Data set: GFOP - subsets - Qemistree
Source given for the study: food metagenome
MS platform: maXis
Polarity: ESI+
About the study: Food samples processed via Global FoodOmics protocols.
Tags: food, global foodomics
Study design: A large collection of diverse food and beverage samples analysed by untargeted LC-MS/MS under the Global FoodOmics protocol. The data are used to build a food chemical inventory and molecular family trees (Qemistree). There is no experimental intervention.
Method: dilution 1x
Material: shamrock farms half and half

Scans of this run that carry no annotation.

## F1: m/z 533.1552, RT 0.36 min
362.097 Th / 100
353.091 Th / 41
191.038 Th / 32
272.065 Th / 32
263.059 Th / 25
281.069 Th / 25
200.044 Th / 23
321.048 Th / 11
182.033 Th / 11
363.096 Th / 10

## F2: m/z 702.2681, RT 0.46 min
365.105 Th / 100
163.058 Th / 36
325.111 Th / 14
145.048 Th / 10
343.124 Th / 8
362.092 Th / 8
366.107 Th / 3
644.012 Th / 3
164.063 Th / 3
326.116 Th / 3

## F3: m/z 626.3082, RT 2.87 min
623.031 Th / 100
624.032 Th / 27
541.007 Th / 13
622.026 Th / 7
478.987 Th / 4
559.016 Th / 4
542.005 Th / 4
394.971 Th / 3
415.975 Th / 3
540.004 Th / 2

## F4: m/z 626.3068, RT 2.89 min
623.032 Th / 100
624.035 Th / 25
541.007 Th / 12
559.019 Th / 4
622.029 Th / 4
477.989 Th / 3
540.008 Th / 3
478.996 Th / 3
542.009 Th / 2
475.995 Th / 2

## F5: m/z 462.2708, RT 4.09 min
136.074 Th / 100
233.127 Th / 68
235.143 Th / 46
239.149 Th / 35
261.123 Th / 28
405.731 Th / 27
70.066 Th / 25
406.227 Th / 19
234.131 Th / 17
275.149 Th / 15

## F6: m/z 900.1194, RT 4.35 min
428.214 Th / 100
331.159 Th / 22
429.214 Th / 18
395.228 Th / 14
323.170 Th / 12
430.219 Th / 11
673.342 Th / 9
526.274 Th / 9
333.063 Th / 8
296.160 Th / 7

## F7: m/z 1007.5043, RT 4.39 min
1007.501 Th / 100
415.233 Th / 43
211.141 Th / 23
416.239 Th / 15
183.147 Th / 15
325.188 Th / 12
212.104 Th / 11
535.324 Th / 9
951.966 Th / 7
422.240 Th / 7

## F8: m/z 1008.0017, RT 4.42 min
1008.004 Th / 100
415.233 Th / 44
211.142 Th / 33
416.236 Th / 18
325.185 Th / 14
183.148 Th / 13
535.326 Th / 10
212.101 Th / 10
188.069 Th / 8
546.268 Th / 8

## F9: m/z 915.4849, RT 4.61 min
300.191 Th / 100
157.134 Th / 29
183.147 Th / 27
185.128 Th / 27
211.143 Th / 19
301.196 Th / 13
413.237 Th / 12
203.138 Th / 11
185.095 Th / 7
284.122 Th / 6

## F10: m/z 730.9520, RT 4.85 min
169.132 Th / 100
197.127 Th / 68
730.953 Th / 34
615.870 Th / 30
616.378 Th / 30
510.801 Th / 29
559.331 Th / 26
559.835 Th / 21
310.212 Th / 19
211.141 Th / 17

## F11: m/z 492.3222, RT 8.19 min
363.172 Th / 100
307.108 Th / 60
251.046 Th / 38
364.176 Th / 22
419.234 Th / 21
308.112 Th / 19
475.295 Th / 8
420.235 Th / 8
252.048 Th / 3
365.177 Th / 3

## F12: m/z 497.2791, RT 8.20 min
497.280 Th / 100
441.216 Th / 31
442.217 Th / 7
365.176 Th / 6
385.149 Th / 3

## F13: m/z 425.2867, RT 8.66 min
425.287 Th / 100
365.108 Th / 10

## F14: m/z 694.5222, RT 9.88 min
694.523 Th / 100
451.334 Th / 9
184.073 Th / 9
599.514 Th / 8
597.481 Th / 6
575.501 Th / 5
598.491 Th / 5
465.320 Th / 4

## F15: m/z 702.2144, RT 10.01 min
355.071 Th / 100
299.061 Th / 55
359.026 Th / 39
223.063 Th / 38
356.069 Th / 27
285.009 Th / 27
429.089 Th / 22
371.100 Th / 22
357.066 Th / 21
360.029 Th / 19

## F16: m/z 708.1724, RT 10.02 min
708.171 Th / 100
357.063 Th / 16
361.028 Th / 13
356.071 Th / 12
358.068 Th / 11
286.012 Th / 10
300.061 Th / 7
571.472 Th / 7
477.356 Th / 6
225.057 Th / 6

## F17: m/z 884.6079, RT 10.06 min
884.608 Th / 100
491.328 Th / 1
284.813 Th / 1

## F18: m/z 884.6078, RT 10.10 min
884.607 Th / 100
284.813 Th / 6
546.531 Th / 4

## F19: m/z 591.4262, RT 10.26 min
591.424 Th / 100
321.240 Th / 16
503.367 Th / 15
271.190 Th / 11
310.307 Th / 10
588.557 Th / 9
365.107 Th / 8
299.226 Th / 7
421.289 Th / 6
475.344 Th / 6

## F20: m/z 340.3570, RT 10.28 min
340.356 Th / 100
184.072 Th / 22
236.238 Th / 10
116.107 Th / 5

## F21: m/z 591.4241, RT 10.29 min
591.423 Th / 100
503.370 Th / 25
293.207 Th / 15
321.241 Th / 12
419.280 Th / 9
299.215 Th / 8
504.370 Th / 8
271.191 Th / 6
588.549 Th / 6
475.341 Th / 6

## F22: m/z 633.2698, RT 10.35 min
493.350 Th / 100
494.351 Th / 28
383.317 Th / 15
384.317 Th / 12
271.190 Th / 7
495.360 Th / 7
293.169 Th / 6
327.257 Th / 5
405.298 Th / 5
299.220 Th / 4

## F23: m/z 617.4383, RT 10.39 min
617.439 Th / 100
540.005 Th / 64
558.015 Th / 31
477.987 Th / 22
479.371 Th / 22
319.224 Th / 18
393.970 Th / 14
475.990 Th / 13
529.388 Th / 12
299.221 Th / 10

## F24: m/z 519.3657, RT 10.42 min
519.367 Th / 100
264.268 Th / 29
409.333 Th / 23
243.160 Th / 9
271.188 Th / 8
431.310 Th / 8
381.295 Th / 6
517.368 Th / 6
135.114 Th / 6
282.278 Th / 6

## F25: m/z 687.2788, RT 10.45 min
519.364 Th / 100
520.370 Th / 31
547.472 Th / 20
685.471 Th / 11
431.312 Th / 5
521.369 Th / 5
409.330 Th / 5
493.356 Th / 5
331.183 Th / 5
548.475 Th / 5

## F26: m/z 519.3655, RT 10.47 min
519.366 Th / 100
409.333 Th / 25
215.127 Th / 12
431.311 Th / 10
410.339 Th / 7
237.107 Th / 5
437.367 Th / 4
265.252 Th / 3
243.161 Th / 3
517.380 Th / 3

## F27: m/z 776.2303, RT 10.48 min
355.070 Th / 100
299.063 Th / 43
359.026 Th / 38
371.101 Th / 33
356.069 Th / 32
223.062 Th / 28
285.008 Th / 25
429.089 Th / 24
297.084 Th / 17
357.069 Th / 17

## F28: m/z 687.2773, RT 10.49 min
519.366 Th / 100
520.371 Th / 38
547.473 Th / 25
409.332 Th / 10
548.472 Th / 8
521.371 Th / 8
215.126 Th / 6
431.315 Th / 5
545.378 Th / 4
410.335 Th / 4

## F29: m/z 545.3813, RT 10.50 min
545.381 Th / 100
243.157 Th / 16
435.348 Th / 15
407.314 Th / 11
457.329 Th / 10
265.138 Th / 6
436.350 Th / 5
429.300 Th / 5
408.319 Th / 5
99.079 Th / 4

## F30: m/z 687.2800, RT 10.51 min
547.472 Th / 100
519.365 Th / 82
545.381 Th / 40
548.473 Th / 38
520.372 Th / 18
546.383 Th / 14
211.200 Th / 9
263.236 Th / 7
435.348 Th / 6
549.479 Th / 6

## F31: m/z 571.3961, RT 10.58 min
571.397 Th / 100
271.191 Th / 17
461.362 Th / 13
127.111 Th / 10
405.297 Th / 6
462.365 Th / 6
293.169 Th / 5
427.283 Th / 4
483.345 Th / 4
465.393 Th / 3

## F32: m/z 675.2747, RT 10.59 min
507.365 Th / 100
184.071 Th / 79
508.368 Th / 35
397.331 Th / 6
243.159 Th / 3
398.334 Th / 3
132.098 Th / 3
411.343 Th / 3
575.504 Th / 3
185.077 Th / 3

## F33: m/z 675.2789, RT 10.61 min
507.366 Th / 100
184.073 Th / 63
508.370 Th / 33
397.330 Th / 8
509.367 Th / 7
185.076 Th / 6
243.156 Th / 6
575.501 Th / 5
265.142 Th / 4
365.105 Th / 3

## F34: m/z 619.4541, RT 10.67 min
619.454 Th / 100
540.005 Th / 88
477.988 Th / 33
558.015 Th / 32
475.993 Th / 23
393.969 Th / 19
455.985 Th / 17
321.237 Th / 16
413.976 Th / 13
415.974 Th / 13

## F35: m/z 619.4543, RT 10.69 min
619.456 Th / 100
540.006 Th / 98
477.989 Th / 41
558.015 Th / 32
475.994 Th / 24
393.971 Th / 21
455.987 Th / 16
413.978 Th / 15
415.972 Th / 14
531.403 Th / 13

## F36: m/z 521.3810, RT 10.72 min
521.381 Th / 100
327.252 Th / 28
383.318 Th / 19
355.282 Th / 14
299.219 Th / 11
405.297 Th / 10
155.140 Th / 8
127.113 Th / 6
384.314 Th / 6
349.233 Th / 5

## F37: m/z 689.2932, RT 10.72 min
521.382 Th / 100
522.384 Th / 30
547.471 Th / 10
383.316 Th / 8
405.300 Th / 7
327.253 Th / 6
349.234 Th / 6
523.385 Th / 6
355.285 Th / 5
299.220 Th / 4

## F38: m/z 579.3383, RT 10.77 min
521.381 Th / 100
80.947 Th / 54
522.388 Th / 35
82.944 Th / 15
299.221 Th / 11
411.349 Th / 10
327.253 Th / 10
310.315 Th / 8
383.312 Th / 7
282.278 Th / 6

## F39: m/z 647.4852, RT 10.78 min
645.470 Th / 100
647.484 Th / 75
319.225 Th / 13
327.251 Th / 10
521.381 Th / 8
557.416 Th / 8
321.236 Th / 7
293.208 Th / 6
445.291 Th / 4
529.388 Th / 4

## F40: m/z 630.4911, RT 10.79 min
132.100 Th / 100
86.095 Th / 27
133.105 Th / 8
412.345 Th / 5
355.284 Th / 4
327.246 Th / 3

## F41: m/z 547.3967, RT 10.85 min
547.397 Th / 100
243.158 Th / 16
437.362 Th / 16
409.332 Th / 10
265.140 Th / 8
459.345 Th / 6
438.366 Th / 4
431.312 Th / 3
410.334 Th / 3
244.161 Th / 3

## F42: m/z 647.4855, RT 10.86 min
645.471 Th / 100
647.484 Th / 34
319.223 Th / 26
557.419 Th / 9
445.292 Th / 8
327.254 Th / 6
320.228 Th / 6
558.427 Th / 3
535.434 Th / 3
353.267 Th / 3

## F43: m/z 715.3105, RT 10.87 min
547.398 Th / 100
548.401 Th / 44
573.492 Th / 12
549.406 Th / 10
243.158 Th / 7
574.489 Th / 5
409.335 Th / 5
437.354 Th / 5
713.491 Th / 5
438.365 Th / 4

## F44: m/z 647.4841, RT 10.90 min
645.470 Th / 100
647.485 Th / 57
319.222 Th / 17
557.416 Th / 10
291.188 Th / 9
559.427 Th / 7
445.296 Th / 6
355.283 Th / 6
558.425 Th / 4
419.279 Th / 4

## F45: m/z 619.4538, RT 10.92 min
540.006 Th / 100
619.454 Th / 57
477.988 Th / 38
558.017 Th / 37
393.971 Th / 21
475.995 Th / 17
455.988 Th / 17
415.973 Th / 13
413.972 Th / 10
541.007 Th / 9

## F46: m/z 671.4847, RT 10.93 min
671.485 Th / 100
533.420 Th / 37
319.227 Th / 14
583.434 Th / 13
184.071 Th / 10
353.268 Th / 9
534.422 Th / 8
669.481 Th / 8
445.297 Th / 7
118.088 Th / 6

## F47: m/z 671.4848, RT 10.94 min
671.488 Th / 100
319.224 Th / 17
317.212 Th / 13
533.421 Th / 12
534.420 Th / 12
355.286 Th / 9
583.434 Th / 7
669.471 Th / 7
535.400 Th / 6
291.189 Th / 6

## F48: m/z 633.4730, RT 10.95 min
631.489 Th / 100
633.467 Th / 96
573.413 Th / 44
319.222 Th / 23
574.415 Th / 18
339.287 Th / 13
355.287 Th / 11
82.945 Th / 9
293.208 Th / 9
585.541 Th / 8

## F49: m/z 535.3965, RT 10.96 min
535.397 Th / 100
282.277 Th / 17
533.416 Th / 14
271.189 Th / 12
425.362 Th / 10
365.105 Th / 8
381.798 Th / 7
369.297 Th / 7
397.331 Th / 6
318.787 Th / 5

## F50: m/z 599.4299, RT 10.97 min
599.430 Th / 100
489.396 Th / 15
135.117 Th / 12
355.282 Th / 11
299.222 Th / 11
297.206 Th / 7
461.358 Th / 6
383.317 Th / 6
321.206 Th / 6
511.371 Th / 6

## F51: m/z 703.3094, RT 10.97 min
535.396 Th / 100
536.397 Th / 32
533.416 Th / 26
700.525 Th / 12
132.099 Th / 11
534.421 Th / 7
701.521 Th / 7
537.403 Th / 5
701.492 Th / 5
647.480 Th / 4

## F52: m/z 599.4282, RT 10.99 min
599.429 Th / 100
489.393 Th / 14
299.221 Th / 12
511.376 Th / 6
405.301 Th / 6
427.281 Th / 6
321.204 Th / 6
155.142 Th / 5
490.400 Th / 3
383.314 Th / 3

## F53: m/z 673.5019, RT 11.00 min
671.487 Th / 100
673.502 Th / 62
317.207 Th / 17
583.434 Th / 7
443.278 Th / 7
355.285 Th / 7
584.444 Th / 5
445.294 Th / 4
319.223 Th / 4
585.449 Th / 4

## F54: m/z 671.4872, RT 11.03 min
671.486 Th / 100
317.208 Th / 23
583.434 Th / 11
443.277 Th / 9
355.285 Th / 7
584.438 Th / 5
318.211 Th / 3
585.446 Th / 3
444.276 Th / 2
319.217 Th / 2

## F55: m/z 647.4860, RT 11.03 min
647.485 Th / 100
645.470 Th / 39
321.238 Th / 12
531.403 Th / 9
355.283 Th / 8
132.101 Th / 5
475.341 Th / 5
327.252 Th / 5
503.370 Th / 4
293.207 Th / 3

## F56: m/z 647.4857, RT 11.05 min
647.486 Th / 100
645.470 Th / 39
321.238 Th / 10
531.404 Th / 9
293.207 Th / 9
355.286 Th / 9
475.338 Th / 7
263.162 Th / 6
327.252 Th / 6
132.100 Th / 5

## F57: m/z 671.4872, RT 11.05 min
671.488 Th / 100
317.208 Th / 15
583.433 Th / 9
535.397 Th / 9
355.285 Th / 8
319.220 Th / 5
289.179 Th / 5
443.277 Th / 4
318.213 Th / 4
417.256 Th / 4

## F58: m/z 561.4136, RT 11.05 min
561.411 Th / 100
451.381 Th / 16
559.521 Th / 10
271.189 Th / 7
257.176 Th / 6
279.156 Th / 5
473.367 Th / 5
395.316 Th / 5
452.383 Th / 5
423.347 Th / 4

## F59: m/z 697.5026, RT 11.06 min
697.502 Th / 100
317.205 Th / 13
609.444 Th / 10
561.410 Th / 10
535.394 Th / 7
562.408 Th / 7
695.490 Th / 5
293.208 Th / 4
190.900 Th / 4

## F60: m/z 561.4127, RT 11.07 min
561.413 Th / 100
559.513 Th / 17
257.173 Th / 15
451.378 Th / 12
559.431 Th / 6
409.330 Th / 5
113.096 Th / 4
310.307 Th / 4
445.330 Th / 4
282.283 Th / 4

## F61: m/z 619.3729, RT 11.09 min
540.007 Th / 100
558.017 Th / 35
477.987 Th / 33
561.411 Th / 30
455.988 Th / 18
393.970 Th / 16
475.992 Th / 16
415.965 Th / 12
413.980 Th / 12
331.953 Th / 8

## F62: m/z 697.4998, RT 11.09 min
697.501 Th / 100
561.416 Th / 15
585.452 Th / 13
317.206 Th / 11
695.490 Th / 11
415.243 Th / 10
609.453 Th / 7
289.175 Th / 6
291.188 Th / 5
417.265 Th / 5

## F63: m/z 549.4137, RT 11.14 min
549.414 Th / 100
383.315 Th / 20
355.285 Th / 19
405.302 Th / 10
327.254 Th / 9
349.237 Th / 8
377.267 Th / 8
155.142 Th / 6
384.319 Th / 6
433.328 Th / 5

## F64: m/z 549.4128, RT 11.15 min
549.413 Th / 100
383.316 Th / 15
327.252 Th / 12
355.284 Th / 12
411.349 Th / 9
349.234 Th / 8
155.141 Th / 7
299.218 Th / 5
405.296 Th / 5
377.268 Th / 4

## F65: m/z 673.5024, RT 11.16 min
673.502 Th / 100
671.485 Th / 18
293.207 Th / 8
585.448 Th / 7
319.222 Th / 6
381.297 Th / 4
549.415 Th / 4
419.277 Th / 4
355.285 Th / 3
586.448 Th / 3

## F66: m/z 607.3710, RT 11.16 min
549.413 Th / 100
550.419 Th / 32
80.948 Th / 22
82.944 Th / 10
327.258 Th / 8
411.344 Th / 8
355.286 Th / 7
551.418 Th / 4
383.316 Th / 4
433.332 Th / 4

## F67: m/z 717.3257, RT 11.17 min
549.413 Th / 100
550.416 Th / 30
551.420 Th / 7
715.508 Th / 6
411.344 Th / 6
355.285 Th / 5
327.249 Th / 4
405.296 Th / 4
377.267 Th / 3
433.324 Th / 3

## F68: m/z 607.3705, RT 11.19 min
549.414 Th / 100
550.417 Th / 32
80.947 Th / 20
411.352 Th / 7
82.943 Th / 6
433.330 Th / 5
355.282 Th / 4
551.417 Th / 4
383.317 Th / 4
327.256 Th / 3

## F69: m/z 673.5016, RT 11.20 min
673.502 Th / 100
319.223 Th / 8
585.452 Th / 7
549.413 Th / 4
671.484 Th / 4
321.240 Th / 3
586.447 Th / 3
265.179 Th / 3
355.280 Th / 2
445.295 Th / 2

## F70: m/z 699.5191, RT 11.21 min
699.518 Th / 100
293.209 Th / 9
697.501 Th / 8
419.276 Th / 6
611.463 Th / 6
407.314 Th / 4
317.207 Th / 3
429.294 Th / 3
573.495 Th / 3
421.294 Th / 3

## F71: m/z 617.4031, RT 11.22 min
549.413 Th / 100
550.415 Th / 43
540.004 Th / 31
393.966 Th / 14
477.988 Th / 14
439.380 Th / 11
411.349 Th / 11
558.018 Th / 10
475.993 Th / 10
271.192 Th / 9

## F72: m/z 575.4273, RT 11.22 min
575.428 Th / 100
437.363 Th / 11
299.220 Th / 10
459.348 Th / 7
271.189 Th / 7
327.251 Th / 6
409.330 Th / 5
439.374 Th / 5
438.366 Th / 5
431.306 Th / 4

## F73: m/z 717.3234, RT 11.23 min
549.413 Th / 100
550.416 Th / 30
551.421 Th / 5
271.188 Th / 5
461.362 Th / 4
195.086 Th / 4
573.479 Th / 4
715.498 Th / 3
299.224 Th / 3
355.279 Th / 3

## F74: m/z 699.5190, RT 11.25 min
699.518 Th / 100
645.365 Th / 22
319.223 Th / 11
646.363 Th / 10
293.207 Th / 10
611.466 Th / 9
381.302 Th / 9
697.509 Th / 7
612.472 Th / 5
419.278 Th / 4

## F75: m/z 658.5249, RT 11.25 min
132.100 Th / 100
86.097 Th / 27
356.292 Th / 6
321.238 Th / 5
133.106 Th / 5
439.368 Th / 5
293.210 Th / 4

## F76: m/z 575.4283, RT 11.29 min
575.428 Th / 100
271.190 Th / 19
465.394 Th / 17
409.331 Th / 10
293.172 Th / 10
127.110 Th / 7
466.396 Th / 7
487.374 Th / 6
272.194 Th / 4
431.313 Th / 4

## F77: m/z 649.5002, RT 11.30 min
647.485 Th / 100
649.501 Th / 66
355.283 Th / 22
293.207 Th / 9
356.287 Th / 7
419.273 Th / 7
561.449 Th / 7
559.435 Th / 7
563.465 Th / 6
560.438 Th / 5

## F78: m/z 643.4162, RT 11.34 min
575.430 Th / 100
576.430 Th / 36
355.290 Th / 11
297.206 Th / 8
465.392 Th / 8
391.244 Th / 8
293.208 Th / 8
381.290 Th / 8
383.321 Th / 8
419.273 Th / 6

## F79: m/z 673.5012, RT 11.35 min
673.501 Th / 100
319.222 Th / 11
585.449 Th / 9
291.192 Th / 8
602.445 Th / 6
417.262 Th / 5
383.316 Th / 4
445.291 Th / 4
293.208 Th / 4
355.285 Th / 4

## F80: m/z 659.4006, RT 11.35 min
601.445 Th / 100
602.449 Th / 43
573.445 Th / 43
467.410 Th / 40
80.948 Th / 30
293.210 Th / 29
321.242 Th / 23
535.435 Th / 18
335.255 Th / 17
419.275 Th / 17

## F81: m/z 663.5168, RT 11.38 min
661.503 Th / 100
663.517 Th / 58
660.528 Th / 9
293.208 Th / 8
573.445 Th / 8
535.440 Th / 5
369.298 Th / 5
551.325 Th / 5
439.197 Th / 4
279.192 Th / 4

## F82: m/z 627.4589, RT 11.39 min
627.461 Th / 100
561.452 Th / 41
327.253 Th / 13
624.023 Th / 13
489.396 Th / 13
562.452 Th / 8
433.334 Th / 7
350.237 Th / 6
511.375 Th / 6
349.243 Th / 5

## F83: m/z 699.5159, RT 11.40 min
699.517 Th / 100
291.192 Th / 12
317.207 Th / 7
561.450 Th / 6
293.208 Th / 6
611.465 Th / 5
417.259 Th / 5
613.481 Th / 5
319.223 Th / 4
383.316 Th / 4

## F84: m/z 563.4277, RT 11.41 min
563.429 Th / 100
561.447 Th / 56
561.402 Th / 13
425.358 Th / 7
271.187 Th / 5
155.143 Th / 5
453.389 Th / 5
447.342 Th / 4
369.301 Th / 4
454.401 Th / 4

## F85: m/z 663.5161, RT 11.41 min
661.501 Th / 100
663.516 Th / 73
293.208 Th / 7
573.447 Th / 6
405.264 Th / 5
660.525 Th / 4
355.280 Th / 4
369.301 Th / 4
136.063 Th / 4
265.174 Th / 3

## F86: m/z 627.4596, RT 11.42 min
627.460 Th / 100
561.449 Th / 100
562.450 Th / 25
563.440 Th / 11
90.976 Th / 6
327.246 Th / 6
624.029 Th / 6
539.406 Th / 5
517.423 Th / 5
411.348 Th / 5

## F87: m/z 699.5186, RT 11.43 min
699.518 Th / 100
291.191 Th / 10
317.206 Th / 9
561.452 Th / 6
611.465 Th / 6
563.427 Th / 5
443.274 Th / 4
409.332 Th / 4
417.265 Th / 4
613.478 Th / 3

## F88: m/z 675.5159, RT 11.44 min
675.517 Th / 100
673.502 Th / 87
383.313 Th / 7
561.447 Th / 7
293.211 Th / 6
585.452 Th / 6
419.276 Th / 5
587.463 Th / 5
263.161 Th / 4
291.190 Th / 4

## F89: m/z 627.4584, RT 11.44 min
627.459 Th / 100
561.450 Th / 23
327.255 Th / 15
563.427 Th / 13
517.425 Th / 13
539.413 Th / 10
349.235 Th / 7
562.451 Th / 6
405.303 Th / 5
383.314 Th / 4

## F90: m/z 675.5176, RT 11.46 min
675.518 Th / 100
673.502 Th / 74
291.195 Th / 8
383.316 Th / 6
321.238 Th / 6
585.449 Th / 5
355.287 Th / 4
263.163 Th / 4
419.277 Th / 4
587.466 Th / 4

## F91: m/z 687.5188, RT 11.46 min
687.518 Th / 100
621.468 Th / 18
319.224 Th / 11
599.467 Th / 9
627.463 Th / 6
685.424 Th / 6
622.474 Th / 6
445.291 Th / 5
369.297 Th / 4
563.425 Th / 3

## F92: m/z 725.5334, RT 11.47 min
725.534 Th / 100
587.464 Th / 18
317.209 Th / 14
443.274 Th / 7
637.485 Th / 7
319.223 Th / 7
588.468 Th / 7
409.323 Th / 4
589.446 Th / 4
639.499 Th / 4

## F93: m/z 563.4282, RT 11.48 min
563.428 Th / 100
453.394 Th / 16
299.221 Th / 10
369.299 Th / 8
475.374 Th / 6
321.202 Th / 6
285.203 Th / 4
155.141 Th / 3
271.190 Th / 3
391.278 Th / 3

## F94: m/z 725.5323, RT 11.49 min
725.532 Th / 100
317.207 Th / 16
443.277 Th / 9
409.333 Th / 7
637.482 Th / 7
319.220 Th / 5
587.462 Th / 5
318.213 Th / 4
444.278 Th / 3
588.470 Th / 3

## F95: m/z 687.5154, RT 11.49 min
687.518 Th / 100
563.430 Th / 16
319.222 Th / 14
599.463 Th / 12
621.473 Th / 11
564.432 Th / 8
685.435 Th / 7
627.456 Th / 7
321.237 Th / 5
685.505 Th / 4

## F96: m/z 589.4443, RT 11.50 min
589.445 Th / 100
587.552 Th / 26
587.464 Th / 24
285.207 Th / 11
587.419 Th / 10
307.189 Th / 8
586.450 Th / 8
501.399 Th / 7
465.390 Th / 6
451.387 Th / 5

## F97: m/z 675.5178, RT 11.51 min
675.518 Th / 100
673.501 Th / 26
293.208 Th / 10
383.314 Th / 6
559.432 Th / 6
321.238 Th / 6
355.285 Th / 4
475.337 Th / 3
447.308 Th / 3
132.101 Th / 3

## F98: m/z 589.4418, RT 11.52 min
589.445 Th / 100
587.552 Th / 18
479.410 Th / 16
587.463 Th / 10
285.204 Th / 8
480.414 Th / 6
299.217 Th / 6
307.189 Th / 5
587.425 Th / 3
395.320 Th / 3

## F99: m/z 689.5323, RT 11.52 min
687.518 Th / 100
689.534 Th / 75
319.222 Th / 12
563.427 Th / 11
309.201 Th / 8
599.461 Th / 6
369.300 Th / 4
383.318 Th / 3
564.430 Th / 3
291.190 Th / 3

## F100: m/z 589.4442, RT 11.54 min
589.443 Th / 100
587.546 Th / 22
479.417 Th / 12
285.204 Th / 7
587.467 Th / 7
501.396 Th / 6
409.332 Th / 5
109.101 Th / 4
480.410 Th / 4
299.223 Th / 3

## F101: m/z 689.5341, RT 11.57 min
689.532 Th / 100
687.518 Th / 77
319.225 Th / 6
599.461 Th / 5
601.479 Th / 5
431.285 Th / 4
383.319 Th / 4
305.205 Th / 4
600.471 Th / 4
433.296 Th / 4

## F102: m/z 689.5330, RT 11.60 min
689.531 Th / 100
687.519 Th / 82
601.480 Th / 6
599.467 Th / 5
411.350 Th / 5
293.208 Th / 5
307.221 Th / 5
369.298 Th / 4
319.225 Th / 4
279.195 Th / 3

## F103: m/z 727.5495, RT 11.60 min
727.548 Th / 100
725.534 Th / 46
613.480 Th / 9
317.205 Th / 6
614.478 Th / 5
589.443 Th / 5
409.335 Th / 4
611.470 Th / 4
445.292 Th / 4
447.302 Th / 4

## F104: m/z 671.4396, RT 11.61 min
293.208 Th / 100
587.465 Th / 67
419.276 Th / 54
383.316 Th / 39
321.237 Th / 26
565.482 Th / 18
355.284 Th / 15
397.295 Th / 14
613.480 Th / 12
588.471 Th / 9

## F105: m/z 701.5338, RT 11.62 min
701.533 Th / 100
293.207 Th / 12
419.278 Th / 9
613.481 Th / 7
699.517 Th / 4
409.329 Th / 3
614.486 Th / 3
294.211 Th / 3
319.223 Th / 2
420.282 Th / 2

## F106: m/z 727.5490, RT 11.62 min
727.548 Th / 100
725.535 Th / 15
321.239 Th / 6
447.304 Th / 5
293.208 Th / 5
589.443 Th / 4
639.499 Th / 4
317.206 Th / 3
611.466 Th / 3
612.477 Th / 2

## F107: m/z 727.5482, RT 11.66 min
727.548 Th / 100
725.531 Th / 14
321.240 Th / 9
447.311 Th / 7
639.493 Th / 4
448.311 Th / 3
611.473 Th / 3
317.208 Th / 3
407.310 Th / 3
640.501 Th / 3

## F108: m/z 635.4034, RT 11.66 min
577.442 Th / 100
578.445 Th / 39
80.947 Th / 29
383.314 Th / 10
82.945 Th / 10
355.283 Th / 9
579.444 Th / 7
411.348 Th / 7
633.459 Th / 6
155.140 Th / 5

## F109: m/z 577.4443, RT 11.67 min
577.444 Th / 100
327.253 Th / 12
439.379 Th / 12
411.347 Th / 9
383.314 Th / 9
461.359 Th / 6
349.231 Th / 5
355.283 Th / 5
155.142 Th / 4
127.109 Th / 4

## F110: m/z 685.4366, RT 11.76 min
685.436 Th / 100
132.100 Th / 1

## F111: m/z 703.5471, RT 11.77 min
703.547 Th / 100
701.533 Th / 93
319.223 Th / 12
607.388 Th / 8
445.294 Th / 6
321.241 Th / 5
613.483 Th / 5
615.496 Th / 5
495.264 Th / 5
409.329 Th / 4

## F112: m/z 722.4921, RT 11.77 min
685.436 Th / 100
607.391 Th / 70
551.328 Th / 68
495.266 Th / 62
663.453 Th / 53
608.395 Th / 32
664.457 Th / 27
552.330 Th / 27
686.439 Th / 26
496.269 Th / 18

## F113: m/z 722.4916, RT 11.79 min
685.437 Th / 100
551.328 Th / 76
607.392 Th / 67
495.267 Th / 50
663.453 Th / 48
608.393 Th / 31
686.439 Th / 28
552.330 Th / 25
496.269 Th / 22
664.455 Th / 20

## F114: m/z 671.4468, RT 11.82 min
603.458 Th / 100
604.462 Th / 44
293.209 Th / 11
515.403 Th / 7
493.425 Th / 7
381.297 Th / 6
605.461 Th / 6
383.303 Th / 6
409.333 Th / 5
384.315 Th / 4

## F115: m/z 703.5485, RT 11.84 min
703.548 Th / 100
701.531 Th / 79
319.223 Th / 12
383.316 Th / 8
615.496 Th / 7
321.242 Th / 7
613.481 Th / 5
445.294 Th / 5
293.209 Th / 5
447.307 Th / 5

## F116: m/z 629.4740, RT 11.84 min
629.476 Th / 100
563.462 Th / 15
519.442 Th / 9
327.252 Th / 8
564.465 Th / 5
407.311 Th / 5
325.237 Th / 4
353.268 Th / 4
541.423 Th / 4
491.408 Th / 3

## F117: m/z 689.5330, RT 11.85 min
689.534 Th / 100
686.444 Th / 16
629.478 Th / 13
321.237 Th / 8
630.480 Th / 7
293.205 Th / 6
601.473 Th / 5
687.450 Th / 5
687.133 Th / 5
603.461 Th / 4

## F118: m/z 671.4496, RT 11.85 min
603.458 Th / 100
604.464 Th / 32
293.208 Th / 14
383.312 Th / 9
587.456 Th / 9
493.419 Th / 8
419.273 Th / 6
543.439 Th / 6
155.142 Th / 5
321.203 Th / 5
